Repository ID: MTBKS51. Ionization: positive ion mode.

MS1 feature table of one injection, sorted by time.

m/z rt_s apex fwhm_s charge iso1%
601.522 927 6.7e1 7 - -
663.632 927 5.0e1 4 - -
747.538 927 4.4e1 6 - -
790.552 927 4.4e1 4 1 65
556.453 927 1.4e2 20 - -
484.368 927 1.4e2 9 - -
335.271 927 8.4e1 14 - -
527.415 927 7.1e1 17 - -
642.570 927 6.4e1 4 - -
111.279 927 4.2e1 14 - -
690.670 927 4.2e1 7 - -
677.629 927 3.4e1 4 - -
186.980 928 1.3e2 41 - -
490.426 928 1.3e2 7 - -
584.478 928 1.2e2 8 - -
483.456 928 1.1e2 12 - -
630.567 928 8.9e1 7 - -
487.361 928 7.6e1 4 - -
541.532 928 7.3e1 8 - -
380.321 928 7.0e1 23 - -
425.363 928 5.7e1 13 - -
363.281 928 4.1e1 6 - -
678.222 928 3.8e1 7 - -
834.593 928 3.6e1 9 - -
760.539 928 3.5e1 5 - -
243.882 928 1.4e2 49 - -
632.585 928 1.0e2 27 - -
271.271 928 8.9e1 9 - -
650.628 928 7.8e1 4 - -
245.881 928 6.9e1 10 - -
101.010 928 4.9e1 44 - -
688.638 928 4.6e1 5 - -
675.634 928 4.2e1 4 - -
291.248 928 4.1e1 7 - -
630.434 928 3.4e1 7 - -
547.486 929 1.1e2 18 - -
658.487 929 1.1e2 8 - -
575.506 929 8.7e1 6 - -
567.549 929 7.3e1 11 - -
394.337 929 5.7e1 8 - -
569.567 929 5.0e1 4 - -
458.458 929 4.6e1 10 - -
457.439 929 4.0e1 6 - -
660.467 929 3.9e1 17 - -
368.302 929 3.8e1 5 - -
666.660 929 3.7e1 8 - -
704.669 929 3.4e1 6 - -
519.451 930 1.2e2 6 - -
628.547 930 9.7e1 4 - -
502.422 930 9.3e1 23 - -
596.591 930 8.3e1 25 - -
491.416 930 8.0e1 6 - -
366.310 930 6.8e1 6 - -
474.390 930 6.5e1 16 - -
613.509 930 5.4e1 6 - -
449.377 930 5.2e1 5 - -
322.289 930 3.4e1 9 - -
600.524 930 1.2e2 3 - -
662.636 930 7.7e1 3 - -
443.324 930 6.2e1 7 - -
412.379 930 5.1e1 5 - -
627.548 930 4.5e1 5 - -
495.456 931 1.4e2 44 - -
516.432 931 1.2e2 5 - -
646.602 931 8.8e1 24 - -
499.489 931 7.3e1 29 - -
442.430 931 6.4e1 3 - -
514.420 931 6.3e1 7 - -
635.606 931 6.1e1 12 - -
664.651 931 5.7e1 4 - -
647.594 931 5.0e1 7 - -
744.539 931 4.0e1 7 - -
424.366 931 1.1e2 5 - -
561.506 931 1.0e2 5 - -
573.477 931 9.8e1 3 - -
512.400 931 8.8e1 6 - -
589.524 931 8.3e1 10 - -
605.557 931 7.8e1 6 - -
145.957 931 6.7e1 16 - -
437.359 931 6.1e1 4 - -
672.618 931 5.7e1 8 - -
649.614 931 5.7e1 11 - -
611.604 931 4.4e1 3 - -
704.682 931 4.3e1 6 - -
542.435 932 1.3e2 9 - -
746.539 932 7.1e1 8 - -
540.425 932 7.0e1 6 - -
633.603 932 5.6e1 5 - -
638.538 932 4.9e1 5 - -
377.306 932 4.7e1 3 - -
698.608 932 4.5e1 4 - -
182.963 932 1.4e2 23 - -
526.413 932 1.3e2 11 - -
533.472 932 1.3e2 17 - -
553.537 932 1.1e2 4 - -
366.313 932 7.6e1 5 - -
674.628 932 6.7e1 19 - -
543.449 932 6.5e1 3 - -
426.394 932 6.2e1 13 - -
514.525 932 5.4e1 4 - -
